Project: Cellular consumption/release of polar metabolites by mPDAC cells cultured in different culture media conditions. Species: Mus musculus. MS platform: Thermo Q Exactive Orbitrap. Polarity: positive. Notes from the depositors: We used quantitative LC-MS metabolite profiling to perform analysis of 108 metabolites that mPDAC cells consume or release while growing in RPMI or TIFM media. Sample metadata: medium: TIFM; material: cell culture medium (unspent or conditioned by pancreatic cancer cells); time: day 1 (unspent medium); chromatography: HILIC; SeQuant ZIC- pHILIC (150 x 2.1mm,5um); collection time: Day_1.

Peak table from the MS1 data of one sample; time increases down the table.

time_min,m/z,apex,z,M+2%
5.94,73.918,1.1e5,-,-
5.96,137.066,6.4e5,-,-
5.96,195.135,4.5e5,-,-
5.96,181.010,4.0e5,-,-
5.96,261.021,2.4e5,-,-
5.96,251.109,1.9e5,-,-
5.96,79.115,1.8e5,-,-
5.96,136.039,1.7e5,-,-
5.96,586.854,1.7e5,-,-
5.96,74.232,1.4e5,-,-
5.96,85.194,1.4e5,-,-
5.98,137.088,3.9e5,-,-
5.98,137.003,3.8e5,-,-
5.98,256.782,2.0e5,-,-
5.98,74.207,2.0e5,-,-
5.98,136.105,2.0e5,-,-
5.98,98.807,1.9e5,-,-
5.98,197.556,1.9e5,-,-
5.98,100.112,1.6e5,-,-
5.98,111.505,1.3e5,-,-
5.98,312.404,1.3e5,-,-
6.00,132.096,1.0e6,-,-
6.00,424.001,3.6e5,-,-
6.00,183.090,2.6e5,-,-
6.00,159.577,2.5e5,-,-
6.00,82.646,1.0e5,-,-
6.02,119.036,2.4e5,-,-
6.02,98.811,1.3e5,-,-
6.04,269.138,5.8e5,-,-
6.04,865.323,3.0e5,-,-
6.04,257.150,2.9e5,-,-
6.04,345.131,2.8e5,-,-
6.04,411.559,1.3e5,-,-
6.04,93.019,1.1e5,-,-
6.06,400.245,2.8e5,-,-
6.06,523.458,2.2e5,-,-
6.06,117.451,1.5e5,-,-
6.06,130.865,1.3e5,-,-
6.06,102.385,1.3e5,-,-
6.06,541.360,1.2e5,-,-
